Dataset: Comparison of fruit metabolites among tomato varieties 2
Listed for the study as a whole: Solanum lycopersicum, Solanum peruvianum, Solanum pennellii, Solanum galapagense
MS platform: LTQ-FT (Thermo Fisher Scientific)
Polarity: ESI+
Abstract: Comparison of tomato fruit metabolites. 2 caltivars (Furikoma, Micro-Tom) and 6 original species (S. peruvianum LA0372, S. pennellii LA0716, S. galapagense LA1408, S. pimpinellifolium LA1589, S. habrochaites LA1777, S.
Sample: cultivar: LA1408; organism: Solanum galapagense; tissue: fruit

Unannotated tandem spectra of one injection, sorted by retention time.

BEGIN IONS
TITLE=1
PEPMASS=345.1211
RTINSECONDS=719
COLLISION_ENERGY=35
327.2297 100
335.8889 69
182.9819 65
299.2020 27
328.2454 25
301.0913 25
147.1396 24
277.0900 20
333.3029 14
273.2298 13
END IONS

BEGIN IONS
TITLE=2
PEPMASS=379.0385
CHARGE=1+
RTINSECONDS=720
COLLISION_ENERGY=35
310.9216 100
309.8788 33
END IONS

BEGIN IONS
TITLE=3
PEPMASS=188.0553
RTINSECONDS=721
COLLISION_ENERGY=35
170.0369 100
END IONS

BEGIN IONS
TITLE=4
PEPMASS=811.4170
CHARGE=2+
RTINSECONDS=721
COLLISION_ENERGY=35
736.7564 100
680.2128 54
737.5640 35
788.5456 26
1165.5067 19
666.2573 18
681.0593 16
722.9244 15
1066.4249 12
1164.4344 10
END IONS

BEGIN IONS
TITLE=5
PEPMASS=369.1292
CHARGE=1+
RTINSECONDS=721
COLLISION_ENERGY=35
182.0737 100
351.1533 12
165.1068 8
325.0023 4
352.2189 4
END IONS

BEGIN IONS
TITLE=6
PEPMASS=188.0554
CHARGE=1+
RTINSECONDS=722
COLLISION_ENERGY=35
170.0399 100
END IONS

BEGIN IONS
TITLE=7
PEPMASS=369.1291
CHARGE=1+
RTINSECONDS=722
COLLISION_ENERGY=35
182.0535 100
165.1004 12
136.0935 5
END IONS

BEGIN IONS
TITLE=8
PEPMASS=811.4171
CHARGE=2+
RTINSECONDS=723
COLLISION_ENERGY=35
736.7343 100
680.2295 50
737.4974 29
1165.4797 20
680.9752 18
788.3812 17
723.0284 15
666.2310 14
788.9899 12
1222.5725 10
END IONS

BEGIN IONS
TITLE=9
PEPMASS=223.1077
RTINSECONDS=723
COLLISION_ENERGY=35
177.1408 100
207.1428 77
205.1745 42
195.0654 35
187.0881 17
213.8770 15
153.1615 15
159.1050 11
188.1339 11
165.1800 10
END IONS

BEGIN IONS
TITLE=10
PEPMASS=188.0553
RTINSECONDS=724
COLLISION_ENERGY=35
170.0422 100
END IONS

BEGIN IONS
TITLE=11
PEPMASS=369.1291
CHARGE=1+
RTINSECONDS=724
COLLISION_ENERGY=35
182.0638 100
165.0938 15
136.1582 7
END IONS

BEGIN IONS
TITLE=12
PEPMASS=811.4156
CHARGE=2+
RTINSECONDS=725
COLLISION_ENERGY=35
736.7693 100
680.2435 52
737.4791 31
788.4750 26
666.1998 16
1165.5938 15
680.9390 15
793.7936 12
723.1573 12
1164.6604 9
END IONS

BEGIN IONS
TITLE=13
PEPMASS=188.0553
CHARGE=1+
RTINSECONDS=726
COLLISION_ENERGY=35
170.0411 100
END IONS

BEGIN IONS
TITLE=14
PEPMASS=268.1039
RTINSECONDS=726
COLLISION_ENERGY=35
136.0914 100
END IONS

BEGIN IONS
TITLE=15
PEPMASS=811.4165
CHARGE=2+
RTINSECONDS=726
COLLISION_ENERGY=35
736.8797 100
680.2365 40
788.4854 15
1165.5245 14
680.9643 12
666.2116 11
793.7043 10
1066.4315 7
1164.5154 7
728.0969 6
END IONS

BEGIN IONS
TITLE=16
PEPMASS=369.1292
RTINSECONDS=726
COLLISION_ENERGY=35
351.3931 100
295.3193 45
182.1712 34
278.8044 26
333.1996 26
294.3459 16
277.2978 14
328.1505 13
304.2020 13
284.2042 13
END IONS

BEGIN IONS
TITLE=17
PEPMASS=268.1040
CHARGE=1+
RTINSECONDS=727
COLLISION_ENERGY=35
136.0678 100
END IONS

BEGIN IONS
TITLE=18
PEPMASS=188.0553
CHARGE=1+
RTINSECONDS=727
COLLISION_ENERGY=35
170.0509 100
END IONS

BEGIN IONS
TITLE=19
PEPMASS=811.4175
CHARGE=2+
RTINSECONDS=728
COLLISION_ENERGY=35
736.9533 100
680.3819 44
1165.5105 17
788.2859 13
723.0692 12
666.2491 10
1164.4381 7
793.6552 6
1222.5178 6
1066.4988 6
END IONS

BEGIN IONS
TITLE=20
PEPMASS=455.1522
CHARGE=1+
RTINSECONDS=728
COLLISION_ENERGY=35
268.1076 100
326.0343 87
380.1871 18
337.0426 17
437.0537 17
443.8419 13
365.1193 12
185.2060 8
428.4512 7
210.9722 7
END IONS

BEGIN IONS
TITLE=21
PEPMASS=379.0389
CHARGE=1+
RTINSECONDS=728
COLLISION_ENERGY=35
310.9441 100
309.9618 30
END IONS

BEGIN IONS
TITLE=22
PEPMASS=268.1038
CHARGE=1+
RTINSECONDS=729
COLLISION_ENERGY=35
136.0917 100
END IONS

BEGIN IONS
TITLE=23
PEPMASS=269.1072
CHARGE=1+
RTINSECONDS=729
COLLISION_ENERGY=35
137.0699 100
136.0936 78
END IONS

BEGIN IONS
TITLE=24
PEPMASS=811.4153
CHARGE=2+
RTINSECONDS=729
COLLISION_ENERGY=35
736.9453 100
680.2314 42
788.5114 17
680.9953 14
1165.5693 13
722.8838 12
666.4524 10
1222.5543 8
793.6766 8
1164.5867 7
END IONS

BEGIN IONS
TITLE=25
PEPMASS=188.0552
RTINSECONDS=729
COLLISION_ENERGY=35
170.0794 100
END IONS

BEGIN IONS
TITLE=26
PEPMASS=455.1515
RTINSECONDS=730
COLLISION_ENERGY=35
326.1323 100
268.1469 82
379.9499 16
412.9209 16
437.1729 13
424.7774 13
136.0871 11
431.1425 9
438.4723 8
311.3198 7
END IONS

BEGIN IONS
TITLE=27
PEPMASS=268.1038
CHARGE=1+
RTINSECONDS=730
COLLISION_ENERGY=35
136.0946 100
END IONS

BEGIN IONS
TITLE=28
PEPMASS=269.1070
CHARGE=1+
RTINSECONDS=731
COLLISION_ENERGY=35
137.0741 100
136.0730 86
END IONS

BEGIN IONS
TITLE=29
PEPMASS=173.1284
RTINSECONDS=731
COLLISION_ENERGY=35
155.0858 100
132.1282 97
164.1125 82
145.1260 42
128.9766 21
127.1544 17
153.1686 13
156.1493 12
142.9740 10
77.1041 6
END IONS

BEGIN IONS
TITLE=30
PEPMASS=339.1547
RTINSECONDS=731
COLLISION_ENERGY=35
160.1298 100
177.0417 69
322.1397 51
227.1409 7
321.3368 5
END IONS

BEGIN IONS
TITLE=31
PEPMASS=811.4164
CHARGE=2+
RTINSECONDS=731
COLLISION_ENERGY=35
736.7745 100
680.5217 53
737.3990 25
1165.4858 20
788.2825 18
666.4474 17
679.9175 14
722.8519 14
1164.4487 10
789.0329 9
END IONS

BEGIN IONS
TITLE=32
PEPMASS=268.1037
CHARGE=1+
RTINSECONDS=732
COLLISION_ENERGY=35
136.0575 100
END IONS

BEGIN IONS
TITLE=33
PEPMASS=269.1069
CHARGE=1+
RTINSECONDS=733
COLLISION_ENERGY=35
137.0837 100
136.0728 82
END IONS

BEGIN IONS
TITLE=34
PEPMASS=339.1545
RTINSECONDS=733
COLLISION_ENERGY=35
160.1368 100
177.1168 61
322.1111 53
227.0630 49
207.0633 17
132.1667 15
321.1964 6
208.1906 5
END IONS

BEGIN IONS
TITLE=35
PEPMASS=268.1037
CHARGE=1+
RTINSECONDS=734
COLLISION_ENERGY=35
136.0644 100
END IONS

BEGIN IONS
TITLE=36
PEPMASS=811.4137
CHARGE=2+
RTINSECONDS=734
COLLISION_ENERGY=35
736.9537 100
680.3738 48
788.4663 15
1165.4777 14
723.0742 10
666.5187 9
793.6132 8
1066.4041 7
1222.4827 7
1164.4897 6
END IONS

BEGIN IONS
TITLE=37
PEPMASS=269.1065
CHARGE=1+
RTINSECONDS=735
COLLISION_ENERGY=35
137.0972 100
136.1095 90
END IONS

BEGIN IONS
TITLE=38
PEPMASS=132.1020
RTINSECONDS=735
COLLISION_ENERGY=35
86.1088 100
END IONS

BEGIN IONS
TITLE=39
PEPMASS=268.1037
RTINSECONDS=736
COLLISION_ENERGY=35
136.0583 100
END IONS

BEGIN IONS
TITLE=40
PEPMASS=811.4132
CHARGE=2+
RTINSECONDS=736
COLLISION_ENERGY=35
736.7993 100
680.3895 68
737.4798 38
788.5048 23
1165.4663 19
666.1767 14
722.8112 14
1164.4463 11
1222.5865 8
793.3879 7
END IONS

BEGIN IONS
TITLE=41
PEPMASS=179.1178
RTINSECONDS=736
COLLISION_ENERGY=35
86.0732 100
161.1390 97
158.0412 68
147.0727 67
133.0565 57
150.9943 35
138.0393 26
162.0752 20
143.1177 12
167.0416 8
END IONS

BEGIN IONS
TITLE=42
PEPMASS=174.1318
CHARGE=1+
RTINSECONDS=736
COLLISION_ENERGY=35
156.0708 100
154.1372 86
132.0374 54
165.1776 30
145.1478 16
162.9125 13
133.0776 12
146.0971 10
157.0503 8
131.0714 8
END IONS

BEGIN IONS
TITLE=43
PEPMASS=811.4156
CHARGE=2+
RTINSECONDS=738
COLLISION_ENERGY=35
736.7870 100
680.2183 47
737.4526 34
1165.5342 19
680.9818 17
788.3047 16
722.8471 13
793.6508 12
666.1532 10
1222.4907 8
END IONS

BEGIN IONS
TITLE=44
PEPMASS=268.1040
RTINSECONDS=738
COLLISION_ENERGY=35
136.1116 100
END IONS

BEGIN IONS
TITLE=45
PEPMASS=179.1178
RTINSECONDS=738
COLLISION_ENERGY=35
161.1093 100
158.1575 83
151.0382 47
147.1465 46
133.1284 41
138.0185 29
169.8159 16
121.1433 14
137.0579 14
170.7918 11
END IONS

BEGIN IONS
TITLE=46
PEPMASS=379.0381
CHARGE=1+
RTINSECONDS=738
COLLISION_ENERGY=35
310.9242 100
309.9187 32
END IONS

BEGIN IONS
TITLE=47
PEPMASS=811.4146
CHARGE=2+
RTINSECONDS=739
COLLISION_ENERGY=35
736.7748 100
680.2481 52
737.5071 39
788.5099 28
1165.5061 19
681.0318 14
666.4909 13
722.7809 10
793.7101 10
1222.4886 9
END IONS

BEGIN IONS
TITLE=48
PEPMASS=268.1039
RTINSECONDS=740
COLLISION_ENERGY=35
136.0696 100
END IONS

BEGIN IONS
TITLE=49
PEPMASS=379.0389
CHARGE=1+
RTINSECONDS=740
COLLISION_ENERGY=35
310.9099 100
309.9201 32
END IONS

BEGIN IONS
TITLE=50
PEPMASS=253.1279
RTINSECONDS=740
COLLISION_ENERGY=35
163.0007 100
145.0516 39
216.9951 21
199.0822 16
208.0415 15
207.0725 14
235.0031 13
127.0592 13
85.0997 8
236.0962 7
END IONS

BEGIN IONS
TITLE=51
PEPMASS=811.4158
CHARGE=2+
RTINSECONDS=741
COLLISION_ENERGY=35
736.7925 100
680.2629 50
737.4991 38
788.3038 21
1165.4866 19
722.8141 18
666.4468 13
680.9279 12
793.6302 10
789.0561 10
END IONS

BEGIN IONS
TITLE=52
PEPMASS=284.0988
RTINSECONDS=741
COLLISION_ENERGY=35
152.0878 100
END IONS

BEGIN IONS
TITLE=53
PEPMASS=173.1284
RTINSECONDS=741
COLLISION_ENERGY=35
131.9960 100
155.0421 71
156.0931 51
164.1171 43
145.1176 28
131.0304 22
130.1134 20
127.1597 18
117.1223 12
141.0181 11
END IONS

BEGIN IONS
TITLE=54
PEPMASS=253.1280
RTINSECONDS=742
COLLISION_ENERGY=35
162.9577 100
208.1490 65
145.0689 43
235.0722 37
207.0488 24
244.0033 23
217.0495 19
236.1267 18
199.1451 16
127.0044 16
END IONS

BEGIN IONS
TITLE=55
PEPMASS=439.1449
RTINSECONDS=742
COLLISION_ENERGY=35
277.1387 100
325.2000 41
305.1396 24
421.1410 23
414.0384 16
348.7892 15
396.7344 10
178.8037 9
401.0353 8
309.3356 6
END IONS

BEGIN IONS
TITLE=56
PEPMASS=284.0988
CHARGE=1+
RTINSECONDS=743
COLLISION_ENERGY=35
152.0367 100
END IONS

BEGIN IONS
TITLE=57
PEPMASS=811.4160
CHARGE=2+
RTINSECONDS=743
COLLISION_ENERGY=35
736.7589 100
680.2075 51
737.5614 30
788.5543 22
1165.5493 19
680.9545 17
666.1940 13
793.6288 13
722.8036 12
1222.4709 10
END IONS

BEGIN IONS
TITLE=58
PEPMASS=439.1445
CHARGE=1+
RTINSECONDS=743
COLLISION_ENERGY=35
277.0745 100
325.0084 33
429.8224 23
305.2069 9
393.1624 9
421.2964 9
394.9501 8
402.7716 8
388.9140 7
288.9540 6
END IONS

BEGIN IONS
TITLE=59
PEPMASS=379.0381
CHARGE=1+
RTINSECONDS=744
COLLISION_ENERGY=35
310.9265 100
309.9295 29
END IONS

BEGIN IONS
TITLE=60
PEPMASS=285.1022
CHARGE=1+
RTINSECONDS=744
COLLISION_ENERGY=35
153.1161 100
152.1329 91
END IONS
